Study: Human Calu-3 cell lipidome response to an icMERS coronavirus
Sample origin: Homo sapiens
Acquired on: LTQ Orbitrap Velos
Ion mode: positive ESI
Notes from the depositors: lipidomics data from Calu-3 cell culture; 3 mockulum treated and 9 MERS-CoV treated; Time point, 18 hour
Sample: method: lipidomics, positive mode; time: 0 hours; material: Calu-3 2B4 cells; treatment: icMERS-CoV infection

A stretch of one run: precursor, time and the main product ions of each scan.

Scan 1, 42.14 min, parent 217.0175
peak_list <- data.frame(moz = c(157.1114, 155.1089, 199.0683, 173.0703, 176.0336, 175.0623, 114.0825, 115.0185, 110.9883, 130.0466, 129.0153, 158.0822, 161.1716),
  height = c(100, 60, 49, 38, 13, 9, 8, 8, 6, 5, 4, 4, 4))

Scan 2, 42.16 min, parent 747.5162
peak_list <- data.frame(moz = c(184.0732, 185.0766, 463.2209),
  height = c(100, 14, 4))

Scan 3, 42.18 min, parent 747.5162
peak_list <- data.frame(moz = c(183.9689, 729.7050, 339.2819, 311.2885, 464.2385, 606.5753, 730.5811, 364.3814, 649.7394, 687.5678, 365.2901, 463.2949, 185.1079, 465.3851, 384.3016, 689.5419, 313.3275, 315.3621, 548.4120, 729.0308, 711.7123, 391.4388),
  height = c(100, 47, 40, 31, 26, 25, 25, 24, 24, 22, 18, 17, 16, 15, 15, 14, 13, 11, 9, 8, 8, 7))

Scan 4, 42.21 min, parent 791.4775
peak_list <- data.frame(moz = c(791.4794, 453.1988, 481.2295, 463.2195, 435.1879, 184.0734, 124.9374, 176.9922, 142.9483, 198.9742, 509.2246, 537.2569, 455.2137, 479.2164, 185.0769, 461.2013, 437.2045),
  height = c(100, 27, 27, 25, 22, 10, 10, 7, 5, 4, 3, 3, 3, 2, 2, 2, 1))

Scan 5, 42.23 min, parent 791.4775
peak_list <- data.frame(moz = c(606.6390, 435.2303, 463.2637, 464.2294, 605.6188, 436.2166, 773.6307, 481.2769, 453.2981, 461.3354, 774.6506),
  height = c(100, 59, 55, 13, 11, 10, 10, 10, 6, 5, 4))

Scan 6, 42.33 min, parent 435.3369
peak_list <- data.frame(moz = c(417.3842, 291.0966, 85.0023, 276.1316, 141.0366, 126.9934, 290.0885, 277.1454, 377.3905, 128.0168, 142.1169, 275.1537, 295.1633, 289.0041, 294.1886, 309.2664, 99.0542, 323.0215, 86.0115, 308.2514, 375.2890, 143.1189),
  height = c(100, 50, 48, 46, 45, 44, 43, 43, 38, 38, 35, 31, 24, 21, 18, 18, 17, 16, 16, 14, 14, 13))

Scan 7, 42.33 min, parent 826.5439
peak_list <- data.frame(moz = c(184.0733, 222.0139, 605.5513, 627.5328, 124.0368, 114.1424, 106.8852, 472.8512, 371.0354, 299.8759, 764.6066, 595.4626, 394.8486, 244.2669, 508.9661, 762.8616, 251.7481, 462.7491),
  height = c(100, 31, 16, 15, 5, 4, 4, 4, 4, 4, 4, 3, 3, 3, 3, 3, 3, 3))

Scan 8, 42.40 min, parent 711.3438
peak_list <- data.frame(moz = c(694.2830, 337.4048, 651.4859, 575.6648, 613.6349),
  height = c(100, 7, 5, 3, 3))

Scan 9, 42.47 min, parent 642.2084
peak_list <- data.frame(moz = c(593.1765, 355.0991, 371.1124, 445.1938, 607.3057, 223.0961, 624.5486, 625.4260, 623.5975, 591.8315, 557.2689, 207.0706, 582.4457, 429.1054, 313.3901, 584.2900, 598.3044, 577.2722, 369.2215, 521.0181),
  height = c(100, 74, 62, 29, 28, 21, 16, 15, 10, 8, 8, 6, 5, 4, 4, 4, 3, 3, 3, 3))

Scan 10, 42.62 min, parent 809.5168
peak_list <- data.frame(moz = c(184.0733, 185.0767, 146.9824, 665.3967, 307.1389, 615.2587, 585.2051, 481.1809, 433.1952, 304.1724, 163.8655, 237.2847, 172.7877, 509.8685, 421.8423, 144.8471, 315.0278, 205.0462, 573.4503, 618.9103, 309.3142, 382.0446),
  height = c(100, 14, 8, 6, 5, 5, 5, 5, 4, 4, 4, 4, 4, 4, 4, 4, 4, 4, 4, 4, 4, 4))

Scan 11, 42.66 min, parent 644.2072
peak_list <- data.frame(moz = c(595.2505, 626.5145, 627.5882, 357.0801, 447.1626, 373.1724, 625.7415, 355.1477, 371.2326, 594.3609, 609.2950, 372.2089, 459.4842, 608.4890, 356.1132, 546.5327, 583.4609, 586.5346, 559.2371, 587.5046, 585.5495, 601.6487),
  height = c(100, 45, 43, 35, 31, 31, 29, 29, 27, 20, 17, 11, 11, 9, 9, 8, 8, 8, 7, 7, 7, 7))

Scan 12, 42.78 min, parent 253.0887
peak_list <- data.frame(moz = c(235.1660, 194.9890, 211.0351, 192.9556, 196.1183, 236.1586, 217.1425, 169.0248, 207.1766, 138.1478, 139.0666, 178.1852, 225.0570, 197.1574, 137.1568, 172.0719, 150.9839, 167.1129, 177.1332),
  height = c(100, 69, 60, 42, 15, 14, 12, 9, 8, 8, 8, 8, 6, 6, 5, 4, 4, 4, 3))

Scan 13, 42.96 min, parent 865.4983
peak_list <- data.frame(moz = c(865.4955, 509.2038, 463.2199, 527.2129, 481.2295),
  height = c(100, 55, 21, 8, 6))

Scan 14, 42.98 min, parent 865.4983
peak_list <- data.frame(moz = c(509.2994, 463.3024, 510.2833, 847.5933, 464.3027),
  height = c(100, 33, 13, 9, 3))

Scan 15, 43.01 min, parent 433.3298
peak_list <- data.frame(moz = c(275.0584, 289.0636, 141.0393, 127.0227, 85.0492, 293.1385, 307.1502, 148.9530, 99.0181, 415.3935),
  height = c(100, 90, 77, 73, 48, 35, 30, 24, 20, 6))

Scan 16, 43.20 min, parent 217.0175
peak_list <- data.frame(moz = c(157.1384, 155.0693, 173.0355, 199.1203, 175.0451, 158.0143, 175.9238, 115.0406, 189.1306, 111.0158, 129.0387, 200.1103, 161.1348, 174.0346),
  height = c(100, 63, 60, 44, 24, 22, 18, 11, 8, 8, 7, 5, 4, 4))

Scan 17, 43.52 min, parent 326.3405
peak_list <- data.frame(moz = c(308.2891, 250.9736, 309.2457, 267.2270, 298.3530, 291.3173, 290.2123, 266.3040, 284.2630, 194.2088, 100.1042, 139.9579, 175.1474, 253.2416, 268.2110, 198.1954, 245.1255, 264.9570, 269.2000, 240.9305, 281.2420, 181.0997),
  height = c(100, 67, 48, 19, 18, 17, 14, 14, 10, 9, 8, 8, 8, 7, 7, 6, 6, 6, 5, 5, 5, 5))

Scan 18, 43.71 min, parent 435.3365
peak_list <- data.frame(moz = c(417.4341, 277.2495, 291.2697, 290.1903, 377.4554, 142.0950, 126.9964, 276.1843, 323.0953, 149.9630, 289.1916, 275.1219, 128.1070, 309.2849, 375.2988, 418.4912, 149.0263, 99.0624, 295.2718, 86.0832, 123.1229, 393.4547),
  height = c(100, 41, 39, 33, 28, 25, 23, 20, 16, 14, 14, 14, 12, 12, 11, 10, 10, 10, 9, 9, 9, 9))

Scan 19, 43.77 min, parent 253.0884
peak_list <- data.frame(moz = c(235.2318, 211.0764, 195.0489, 193.0497, 59.0716, 196.1887, 168.9479, 217.2108, 138.0539, 236.1168, 177.1635, 225.0729, 234.2039, 165.1201, 194.1583, 207.1921, 151.0719, 137.1281, 210.1389, 135.0306, 178.1745, 95.0908),
  height = c(100, 81, 73, 55, 19, 14, 13, 13, 13, 10, 10, 8, 8, 8, 8, 7, 7, 5, 5, 5, 5, 4))

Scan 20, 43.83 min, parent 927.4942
peak_list <- data.frame(moz = c(286.9455, 663.5640, 842.5948, 671.3288, 287.9788),
  height = c(100, 12, 7, 6, 4))

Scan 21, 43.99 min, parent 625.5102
peak_list <- data.frame(moz = c(95.0854, 93.0698, 109.1008, 91.0538, 159.1167, 105.0698, 482.3985, 131.0856, 137.0341, 522.4359, 339.4052, 100.1291, 507.0636, 267.7036, 109.8941, 398.3108, 354.7631, 95.0551, 186.2200),
  height = c(100, 79, 78, 51, 49, 48, 45, 41, 37, 36, 32, 31, 31, 30, 29, 29, 28, 28, 26))

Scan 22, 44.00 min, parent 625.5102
peak_list <- data.frame(moz = c(607.5724, 608.3992, 567.5658, 339.3352, 313.2928, 566.5065, 297.2371, 569.4688, 589.5673, 341.3304, 314.3338, 221.0837, 540.9550, 369.3306, 565.5372, 425.4610, 201.1204, 609.2964, 431.3134, 584.7127, 453.4180, 133.1407),
  height = c(100, 52, 30, 24, 23, 21, 19, 19, 19, 18, 18, 16, 15, 15, 14, 13, 13, 12, 12, 11, 11, 11))

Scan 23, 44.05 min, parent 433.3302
peak_list <- data.frame(moz = c(275.0657, 289.1007, 141.0317, 127.0312, 148.9274, 85.0535, 307.1584, 293.1473, 99.0504, 415.3761),
  height = c(100, 91, 63, 48, 46, 34, 17, 17, 16, 7))

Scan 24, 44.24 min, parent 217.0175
peak_list <- data.frame(moz = c(157.0765, 199.0729, 173.0567, 155.0043, 157.9685, 176.0746, 159.1585, 174.9885, 129.0456, 115.0569, 189.1145, 156.0035, 114.1002, 161.1732, 126.1558, 200.2407),
  height = c(100, 70, 56, 49, 11, 11, 11, 10, 6, 6, 5, 5, 5, 5, 4, 3))

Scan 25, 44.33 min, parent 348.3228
peak_list <- data.frame(moz = c(330.2945, 331.2761, 288.0156, 306.2897, 302.6925, 246.2766, 290.2231, 192.2062, 340.1849, 123.9967, 313.3670, 267.1567, 230.1094, 163.0045, 222.2035, 288.9236, 303.3003, 304.1389, 234.1686, 264.2885, 147.1745, 98.0749),
  height = c(100, 53, 43, 20, 17, 15, 15, 13, 13, 13, 12, 11, 11, 10, 10, 10, 9, 9, 9, 9, 9, 8))

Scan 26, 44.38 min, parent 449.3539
peak_list <- data.frame(moz = c(309.1643, 308.1852, 431.4078, 141.0700, 290.2006, 142.0572, 291.1202, 307.2362, 289.0480, 99.0702, 86.0779, 148.9461, 143.1025, 100.0537, 391.3736, 151.0315, 389.3803, 166.9658, 122.9999, 432.4919, 413.4577, 430.5288),
  height = c(100, 88, 86, 46, 40, 38, 37, 28, 19, 16, 16, 14, 14, 12, 12, 11, 10, 10, 9, 9, 9, 9))

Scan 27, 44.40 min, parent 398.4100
peak_list <- data.frame(moz = c(380.3891, 398.4102, 368.3901, 98.0380, 159.0849, 109.1010, 279.2061, 206.8221, 288.7330, 349.9235, 117.1257, 352.3510, 357.2079, 204.2320, 273.0555, 92.0104, 100.9905),
  height = c(100, 38, 36, 10, 9, 9, 9, 8, 8, 8, 8, 8, 8, 8, 7, 7, 7))

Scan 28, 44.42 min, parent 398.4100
peak_list <- data.frame(moz = c(380.4254, 299.2239, 368.4012, 352.3844, 199.0786, 356.4417, 362.7379, 323.2148, 363.4331, 342.3525, 255.2359, 301.2328, 147.1127, 340.3269),
  height = c(100, 40, 21, 11, 11, 6, 6, 5, 5, 4, 4, 4, 3, 3))

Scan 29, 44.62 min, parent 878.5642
peak_list <- data.frame(moz = c(286.9551, 860.7478, 579.6708, 597.2368, 861.5988, 819.6263, 818.6802, 859.7795, 615.6248, 791.6512, 577.8356, 605.6713, 625.5562, 804.6033, 792.5904),
  height = c(100, 19, 8, 6, 6, 6, 6, 5, 5, 5, 4, 4, 4, 3, 3))

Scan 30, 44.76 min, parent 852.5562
peak_list <- data.frame(moz = c(184.0232, 765.6129, 810.0090, 653.7277, 287.0756, 834.8699, 469.4592, 667.5828, 793.7748, 822.7227, 820.7379, 772.6901, 835.7864, 708.2002, 600.4135, 843.5582, 583.5938, 792.8189, 754.7902, 579.6953, 222.0284, 778.7171),
  height = c(100, 30, 17, 17, 16, 15, 10, 8, 8, 7, 6, 6, 5, 5, 5, 5, 4, 4, 4, 4, 4, 3))

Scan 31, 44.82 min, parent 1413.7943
peak_list <- data.frame(moz = c(1266.8881, 1267.8265, 696.3478, 1268.8584, 901.7990, 697.3593, 1265.9114),
  height = c(100, 70, 27, 22, 22, 16, 15))

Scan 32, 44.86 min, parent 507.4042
peak_list <- data.frame(moz = c(489.3841, 471.2582, 447.3359, 490.5002, 461.5504, 253.0750, 449.7595, 465.4050, 451.3890, 224.9682, 252.2919, 338.0198, 419.4190, 448.4316, 271.0490, 329.3361, 409.3708, 455.5272, 243.0547, 279.2752, 498.9579, 241.0277),
  height = c(100, 13, 12, 12, 8, 8, 7, 7, 6, 6, 5, 5, 5, 4, 4, 4, 4, 4, 4, 3, 3, 3))

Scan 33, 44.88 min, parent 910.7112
peak_list <- data.frame(moz = c(650.6515, 823.6729, 893.6885, 752.6597, 575.4771, 837.6581, 826.5414, 838.8675, 892.3574, 793.2520, 651.6232, 367.4149, 429.2991, 700.7695, 853.4408, 491.0637, 701.7138, 711.7437, 836.5982, 606.2082, 850.8867, 819.4192),
  height = c(100, 37, 20, 15, 14, 13, 12, 12, 12, 11, 11, 10, 9, 9, 9, 8, 8, 8, 8, 8, 8, 8))

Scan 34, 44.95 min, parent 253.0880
peak_list <- data.frame(moz = c(195.0796, 235.1514, 211.0158, 192.9933, 59.0660, 217.2117, 196.2186, 236.2275, 169.0479, 207.1852, 197.1167, 137.0496, 225.2494, 138.1438, 179.2028, 177.1414, 193.9085, 175.0301, 212.0321, 97.0412, 152.9024),
  height = c(100, 75, 56, 51, 40, 19, 18, 14, 11, 11, 10, 9, 8, 7, 6, 6, 5, 5, 4, 4, 3))

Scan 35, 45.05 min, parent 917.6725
peak_list <- data.frame(moz = c(470.3447, 471.3171, 469.3198),
  height = c(100, 58, 57))

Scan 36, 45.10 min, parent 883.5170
peak_list <- data.frame(moz = c(283.0192, 284.0226, 623.4918, 285.0236, 601.5101, 622.4889, 600.5052, 621.4858, 314.2776, 313.2742),
  height = c(100, 28, 20, 18, 13, 8, 5, 4, 4, 4))

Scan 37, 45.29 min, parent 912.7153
peak_list <- data.frame(moz = c(894.6986, 825.6252, 902.4480, 827.5640, 670.5697, 750.5165, 792.4462, 895.6252, 751.5591, 877.7181, 608.2031, 572.3500, 313.2879, 826.7015, 358.1465, 495.2113, 630.1531, 287.0207, 573.3702, 880.5524, 852.3456, 494.2856),
  height = c(100, 80, 60, 59, 59, 56, 54, 43, 31, 31, 30, 28, 26, 25, 23, 22, 20, 20, 20, 20, 20, 20))

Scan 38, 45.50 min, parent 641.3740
peak_list <- data.frame(moz = c(517.4462, 495.5206, 623.4881, 624.5571, 194.9688, 469.4319, 581.4051, 583.4683),
  height = c(100, 15, 14, 11, 7, 5, 5, 4))

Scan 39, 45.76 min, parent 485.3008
peak_list <- data.frame(moz = c(334.8951, 198.0159, 477.2175, 326.8174, 343.7832, 107.0279, 116.9633, 464.8410, 180.0922, 257.9997, 217.9858),
  height = c(100, 91, 83, 80, 80, 77, 77, 77, 72, 69, 66))

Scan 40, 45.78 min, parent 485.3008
peak_list <- data.frame(moz = c(467.5111, 466.4851, 468.4177, 449.3330, 427.3906, 425.4436, 424.8144, 429.3765, 439.3304, 359.1426, 189.2294, 295.1388, 457.4171, 297.1978, 440.4523, 411.3478, 203.1207, 395.7733, 357.4184, 313.2191, 441.4529, 267.1640),
  height = c(100, 48, 27, 23, 17, 16, 15, 14, 11, 11, 10, 10, 8, 8, 8, 8, 8, 8, 8, 7, 7, 7))

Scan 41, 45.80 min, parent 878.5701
peak_list <- data.frame(moz = c(287.0443, 791.6708, 618.6698, 860.6530, 847.5253, 819.6617, 792.5885, 820.5529, 577.5795, 509.3090, 623.4220, 793.9632, 861.6207, 817.5004, 477.3273, 791.0115, 723.5536, 579.6776, 818.6739, 661.5795, 269.0652, 605.7144),
  height = c(100, 88, 47, 43, 30, 28, 27, 25, 22, 21, 20, 20, 20, 19, 18, 18, 17, 17, 15, 15, 14, 14))

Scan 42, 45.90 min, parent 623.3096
peak_list <- data.frame(moz = c(606.1557, 267.2075, 322.0155, 604.6406, 567.2897, 606.8734, 563.5161, 565.5899),
  height = c(100, 64, 47, 13, 10, 5, 4, 4))

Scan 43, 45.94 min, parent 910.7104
peak_list <- data.frame(moz = c(650.6639, 649.6905, 648.5876, 283.0944, 651.6465, 791.6965, 893.7734, 825.6551, 626.6171, 285.2438, 628.6189, 850.6566, 892.6819, 668.5248, 852.5405, 826.7274, 752.2742, 369.3586, 527.5803, 464.5504, 283.9799, 711.8846),
  height = c(100, 56, 55, 26, 20, 16, 15, 14, 14, 10, 9, 8, 7, 7, 7, 6, 6, 6, 5, 5, 5, 5))

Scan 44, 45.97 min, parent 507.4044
peak_list <- data.frame(moz = c(489.4186, 447.3893, 490.5240, 225.0643, 471.5561, 449.4025, 448.3390, 488.4499, 462.6771, 450.1703, 472.4475, 451.3159, 253.0734, 337.2647, 498.3541, 255.1840, 475.4839, 419.4839, 335.2484, 465.4067, 234.9991),
  height = c(100, 13, 12, 8, 8, 7, 7, 6, 6, 6, 5, 5, 5, 5, 4, 4, 4, 3, 3, 3, 3))

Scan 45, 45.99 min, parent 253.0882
peak_list <- data.frame(moz = c(235.2390, 195.0569, 211.0290, 59.0122, 193.0185, 196.2285, 236.2156, 217.2361, 169.0616, 207.2358, 177.0612, 123.1342, 197.1722, 189.1966, 234.2469),
  height = c(100, 91, 64, 44, 30, 21, 14, 10, 7, 5, 5, 5, 3, 3, 3))

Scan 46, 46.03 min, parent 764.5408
peak_list <- data.frame(moz = c(746.4979, 184.0509, 623.5354, 401.2999, 747.3930, 375.3582, 721.5938, 705.6026, 581.5175, 390.3201, 461.4860, 706.5793, 582.5591, 304.2090, 641.5846, 552.5110, 579.7115, 481.3766, 634.5643, 499.4401, 576.5681, 737.6690),
  height = c(100, 96, 77, 40, 30, 30, 28, 25, 25, 21, 20, 17, 15, 14, 14, 13, 13, 12, 11, 11, 10, 10))

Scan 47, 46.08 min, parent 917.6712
peak_list <- data.frame(moz = c(470.3317, 471.3348, 469.3282, 286.9893, 218.8568, 373.8489, 376.6716, 386.2108, 902.8428),
  height = c(100, 59, 55, 5, 4, 3, 3, 3, 3))

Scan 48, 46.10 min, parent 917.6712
peak_list <- data.frame(moz = c(470.3948, 471.3829, 469.4109),
  height = c(100, 60, 55))

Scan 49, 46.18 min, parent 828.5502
peak_list <- data.frame(moz = c(183.9647, 741.5733, 629.6362, 810.5396, 769.6154, 768.4940, 811.5031, 643.7003, 785.2219, 544.4623),
  height = c(100, 23, 11, 11, 8, 7, 5, 4, 3, 3))

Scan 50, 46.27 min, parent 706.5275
peak_list <- data.frame(moz = c(183.9933, 184.9903, 186.0013, 470.4500),
  height = c(100, 26, 11, 4))

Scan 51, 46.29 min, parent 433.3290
peak_list <- data.frame(moz = c(275.0510, 289.0389, 148.9231, 127.0361, 141.0481, 415.3851, 85.0412, 293.1312, 307.1666, 320.9647, 99.0109, 323.0450, 416.3493, 375.4199, 389.2723, 191.2191),
  height = c(100, 80, 69, 50, 49, 48, 31, 27, 20, 15, 14, 11, 11, 5, 4, 3))

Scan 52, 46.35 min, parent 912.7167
peak_list <- data.frame(moz = c(652.6000, 651.6472, 827.4166, 825.5928, 792.6542, 727.6307, 339.3668, 895.7724, 726.5916, 852.9520, 370.3342, 828.7163, 573.3514, 894.6708, 750.7730, 854.5723, 728.5511, 713.7661),
  height = c(100, 17, 17, 14, 10, 8, 7, 7, 6, 6, 5, 5, 5, 4, 4, 3, 3, 3))

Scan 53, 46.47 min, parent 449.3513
peak_list <- data.frame(moz = c(291.1108, 290.1100, 141.0233, 142.0249, 289.0262, 84.9873, 431.3427, 99.0212, 309.1930, 308.2143, 86.0318, 143.0221, 100.0492, 149.8866, 148.9279, 391.4205),
  height = c(100, 84, 83, 64, 39, 31, 25, 25, 24, 20, 18, 16, 12, 7, 7, 5))

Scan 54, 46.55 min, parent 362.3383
peak_list <- data.frame(moz = c(344.3687, 307.1542, 302.0737, 345.2163, 264.2531, 304.2386, 303.2502, 199.1122, 299.2568, 298.1538, 334.2302, 306.1937, 281.0264, 320.2672, 321.3904, 319.1539, 353.9215, 234.1677, 191.1526, 312.3322, 144.9668, 245.2141),
  height = c(100, 44, 41, 28, 21, 20, 17, 16, 13, 13, 11, 10, 10, 10, 9, 8, 8, 7, 7, 7, 7, 7))

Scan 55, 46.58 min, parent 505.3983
peak_list <- data.frame(moz = c(487.5341, 486.8101, 497.2912, 459.5352, 469.4241, 443.7612, 441.4677, 397.2136, 488.4658, 475.4070, 359.2650, 319.2837, 489.7197, 279.0876, 448.4740, 151.0926, 275.2615, 367.2008, 373.3431, 417.2546, 235.1822, 398.9884),
  height = c(100, 27, 25, 20, 18, 15, 13, 12, 12, 11, 11, 10, 10, 7, 7, 7, 6, 6, 6, 6, 6, 6))

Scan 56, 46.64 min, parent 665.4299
peak_list <- data.frame(moz = c(647.4219, 591.3591, 535.2972, 479.2343, 497.2405, 439.2059, 541.4774, 423.1731, 149.0589, 146.9819, 184.0736, 665.4343, 441.1766, 496.2630, 217.0178, 553.3080, 495.2616, 207.1362, 324.2354, 601.9213, 622.1721, 319.3922),
  height = c(100, 68, 61, 43, 38, 17, 16, 13, 8, 8, 7, 6, 6, 6, 6, 5, 4, 4, 4, 3, 3, 3))

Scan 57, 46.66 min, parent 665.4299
peak_list <- data.frame(moz = c(647.4926, 609.3940, 591.4350, 553.3411, 541.5754),
  height = c(100, 33, 13, 4, 4))

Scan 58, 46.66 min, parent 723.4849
peak_list <- data.frame(moz = c(540.4743, 664.4668, 146.9818),
  height = c(100, 39, 13))

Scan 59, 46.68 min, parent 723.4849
peak_list <- data.frame(moz = c(664.5057, 540.5153),
  height = c(100, 6))

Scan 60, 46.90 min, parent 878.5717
peak_list <- data.frame(moz = c(793.4960, 184.0730, 463.2228, 455.2108, 791.4548, 481.2299, 254.7954, 181.9696, 121.1111, 336.6591, 398.1178, 531.8955, 754.7692, 786.2814, 520.6389, 141.8363, 315.6741),
  height = c(100, 24, 16, 9, 7, 6, 4, 4, 4, 4, 4, 4, 4, 4, 4, 3, 3))
